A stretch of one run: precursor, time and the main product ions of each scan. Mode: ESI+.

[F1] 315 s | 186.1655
107.067 16
114.089 17
128.108 100
129.108 27
143.124 18
168.138 44
170.153 15
182.150 55
184.166 18
186.169 77

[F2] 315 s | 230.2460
143.994 5
153.094 3
193.155 4
196.169 3
212.233 3
230.245 100

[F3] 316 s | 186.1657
97.065 15
114.092 41
126.096 11
128.106 100
142.123 93
156.137 49
157.119 11
170.151 19
182.150 21
186.167 25

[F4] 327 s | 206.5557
105.032 100
136.964 7
160.990 22
179.005 5
183.007 6
197.012 16
203.969 8

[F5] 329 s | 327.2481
99.042 17
117.053 40
123.079 19
149.132 20
201.157 17
205.128 15
226.214 38
235.211 17
268.263 100
309.217 18

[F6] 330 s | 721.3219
268.258 5
313.318 10
318.301 10
322.299 5
327.250 100
328.259 14
337.114 6
407.208 56
408.209 19
409.214 5

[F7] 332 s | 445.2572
89.057 6
125.095 4
133.084 4
151.096 7
195.122 11
305.267 55
306.272 7
349.294 100
350.297 19
366.318 26

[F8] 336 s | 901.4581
371.275 100
372.278 27
415.300 14
451.244 5
452.232 6
473.209 24
474.218 6
517.242 5
821.515 19
822.511 8

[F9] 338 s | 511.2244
163.073 6
251.076 7
273.171 11
299.185 7
317.197 11
405.246 8
431.271 61
432.277 10
433.273 12
511.223 100

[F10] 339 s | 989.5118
415.302 100
416.306 22
417.308 4
459.321 2
517.241 15
518.239 4
909.559 5
910.569 4
911.554 3

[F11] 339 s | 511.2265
113.061 10
133.086 27
141.162 10
151.075 10
177.112 26
361.222 11
371.223 21
429.318 21
431.274 45
511.223 100

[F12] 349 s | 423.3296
131.071 21
133.086 69
141.166 25
177.109 45
273.237 23
283.174 90
364.333 19
405.300 21
421.340 41
423.327 100

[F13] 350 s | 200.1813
114.088 18
128.104 100
129.098 25
142.125 36
143.125 15
156.131 16
181.157 40
184.169 17
196.177 19
200.182 38

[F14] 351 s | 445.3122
133.086 2
151.126 1
177.109 1
195.119 6
257.246 1
326.304 1
363.308 14
364.313 15
429.305 1
445.313 100

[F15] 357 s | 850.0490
279.236 8
299.921 10
429.318 8
451.957 5
531.263 6
563.967 8
675.983 12
807.995 100
809.005 12
850.041 50

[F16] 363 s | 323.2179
93.068 10
113.060 12
137.054 11
149.121 9
176.994 9
217.196 10
243.143 13
288.193 12
306.246 10
323.215 100

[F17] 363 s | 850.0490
251.133 5
276.971 5
388.986 5
451.941 6
563.966 6
564.945 5
675.977 11
808.003 100
808.999 19
850.048 50

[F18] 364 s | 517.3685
93.070 5
177.082 4
195.142 4
237.145 4
243.143 4
260.147 4
304.204 5
515.331 4
515.367 4
517.370 100

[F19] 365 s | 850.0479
219.144 5
227.930 8
319.927 5
431.944 8
563.959 7
675.981 14
807.999 100
809.004 8
847.518 5
850.050 39

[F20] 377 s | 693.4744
87.041 4
133.087 6
175.098 4
221.132 3
230.155 3
291.236 5
363.180 3
383.182 21
495.258 4
693.473 100

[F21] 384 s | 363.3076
133.089 27
137.140 30
163.074 23
173.126 24
195.117 63
281.243 100
282.245 29
283.261 29
322.273 23
335.275 27

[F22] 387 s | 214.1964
99.082 26
114.086 27
128.104 50
156.136 47
157.089 32
170.148 71
196.168 100
197.172 26
198.182 30
211.189 37

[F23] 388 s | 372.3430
109.103 5
133.094 4
153.092 3
189.166 4
268.266 33
269.269 3
279.206 4
283.261 100
284.262 24
372.345 64

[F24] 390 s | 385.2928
89.061 13
107.070 81
148.061 7
168.066 10
187.027 16
188.025 9
197.229 7
383.184 14
383.233 10
385.292 100

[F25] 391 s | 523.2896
87.043 5
133.083 5
165.106 5
221.167 5
443.336 100
444.333 37
465.375 5
481.205 5
521.319 11
521.356 7

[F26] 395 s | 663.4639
184.071 1
193.132 1
375.211 1
437.159 1
660.427 1
660.510 1
661.440 1
663.464 100

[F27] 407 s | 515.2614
133.089 2
195.103 3
239.149 16
240.151 3
263.184 2
391.289 2
435.366 18
436.368 8
513.340 3
515.261 100

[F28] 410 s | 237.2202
109.080 9
111.111 5
115.093 8
123.116 6
135.115 21
137.131 7
163.147 6
180.990 7
220.214 7
237.218 100

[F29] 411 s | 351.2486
85.098 100
151.087 59
170.198 42
205.971 54
217.158 45
230.121 45
271.171 41
293.198 44
293.299 43
349.192 95

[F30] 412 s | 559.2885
257.245 1
283.179 1
391.276 1
439.340 2
455.334 2
479.318 2
479.396 5
480.392 2
557.350 1
559.289 100

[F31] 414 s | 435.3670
151.092 22
171.131 21
175.148 22
177.107 30
239.148 100
285.278 30
332.276 21
385.252 33
397.210 22
417.301 37

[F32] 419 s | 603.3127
133.084 2
177.110 3
285.279 2
327.199 3
483.364 9
484.365 3
523.353 2
523.418 24
524.422 9
603.312 100

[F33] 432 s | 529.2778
113.059 2
203.178 2
233.109 4
277.212 3
409.318 2
449.383 5
485.251 1
527.263 1
527.341 4
529.277 100

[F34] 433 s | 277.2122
138.053 100
139.056 32
165.124 38
177.161 35
189.072 27
191.097 31
207.137 28
217.127 24
233.129 33
243.159 35

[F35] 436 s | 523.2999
327.199 4
383.308 100
384.312 19
441.351 4
463.264 60
464.274 20
465.273 5
466.264 3
485.247 16
521.347 10

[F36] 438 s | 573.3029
123.078 5
177.133 4
383.290 15
384.297 4
453.351 10
493.407 7
529.271 4
571.368 7
571.401 5
573.301 100

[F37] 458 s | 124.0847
123.079 14
123.114 15
123.960 7
124.035 6
124.084 100

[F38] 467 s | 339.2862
129.082 2
209.084 4
213.221 2
215.008 2
253.298 2
271.082 2
297.257 2
337.102 13
337.170 2
339.285 100

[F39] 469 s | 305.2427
161.056 3
203.178 10
305.241 100

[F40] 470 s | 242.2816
125.057 8
129.085 5
141.053 10
177.096 7
201.042 8
224.205 7
242.279 100

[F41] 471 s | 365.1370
171.060 5
199.142 5
261.214 4
267.121 5
305.250 4
327.236 5
347.224 7
347.316 7
363.174 6
365.132 100

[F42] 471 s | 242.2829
95.080 11
100.083 8
101.060 9
192.186 7
201.016 8
206.199 2
242.281 100

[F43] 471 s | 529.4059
107.047 3
109.066 4
117.092 3
162.071 4
167.069 5
266.113 4
269.060 6
353.191 3
509.442 5
529.404 100

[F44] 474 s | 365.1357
109.063 6
207.098 6
219.133 6
291.158 8
317.127 9
317.247 6
334.300 8
347.254 6
363.249 6
365.132 100

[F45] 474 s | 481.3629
93.070 11
95.082 11
152.111 14
159.113 17
179.076 12
209.116 13
315.237 12
465.353 11
479.358 35
481.363 100

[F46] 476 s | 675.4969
127.076 5
133.084 4
159.125 3
403.235 3
428.336 3
453.359 3
644.478 3
673.425 6
673.464 5
675.495 100

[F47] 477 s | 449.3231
129.070 8
135.077 8
159.103 6
177.088 7
204.135 7
229.154 6
261.179 6
447.271 7
447.321 8
449.321 100

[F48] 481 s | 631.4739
149.070 4
169.045 5
251.113 5
294.198 5
312.180 5
372.230 4
426.381 5
628.437 4
629.403 9
631.467 100

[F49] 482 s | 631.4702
201.132 9
213.160 12
228.131 9
261.187 11
267.154 8
297.220 8
317.173 10
319.180 10
511.395 14
631.477 100

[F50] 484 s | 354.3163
81.070 27
93.067 26
95.082 17
157.074 21
236.163 25
331.301 100
336.337 16
337.304 18
352.197 17
352.324 16

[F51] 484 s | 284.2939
127.149 100
191.176 67
199.021 78
206.979 36
225.224 80
225.257 41
240.234 44
243.229 83
247.238 39
282.281 70

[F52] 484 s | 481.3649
134.107 19
199.101 20
209.118 28
376.291 21
393.284 17
463.391 21
465.348 22
479.278 34
479.341 43
481.364 100

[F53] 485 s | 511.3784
177.164 41
187.148 40
201.160 51
203.180 84
204.180 57
235.165 57
247.170 48
255.206 41
451.357 88
511.372 100

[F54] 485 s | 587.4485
209.010 3
220.982 4
264.240 3
271.113 3
277.172 3
333.167 10
548.444 3
551.451 4
585.401 4
587.454 100

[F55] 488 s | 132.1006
86.095 8
87.100 14
115.038 14
121.964 13
132.100 100

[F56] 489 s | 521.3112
103.075 12
105.074 12
125.095 11
147.108 11
168.100 11
188.099 17
441.354 100
442.364 36
505.343 11
519.368 37

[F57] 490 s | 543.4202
80.949 5
133.081 5
203.141 5
264.197 5
268.978 4
463.399 24
464.415 4
465.370 4
541.370 10
543.422 100

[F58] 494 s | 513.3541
123.041 98
161.132 73
167.102 100
187.126 73
193.131 84
203.126 97
213.166 71
433.302 74
477.352 96
511.368 80

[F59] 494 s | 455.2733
137.056 21
163.077 20
213.168 26
217.120 19
253.146 18
253.215 26
285.131 26
310.309 28
452.345 27
455.270 100

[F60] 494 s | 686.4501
97.068 41
117.089 75
175.128 63
188.097 33
193.166 44
249.164 45
291.216 36
347.186 38
684.439 38
686.444 100

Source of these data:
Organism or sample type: Homo sapiens
Instrument: maXis
Preparation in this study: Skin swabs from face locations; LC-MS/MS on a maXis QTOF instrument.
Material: facial skin swab
Time: day 1, 0 hours after first use
Treatment: Colgate facial cleanser
Dataset: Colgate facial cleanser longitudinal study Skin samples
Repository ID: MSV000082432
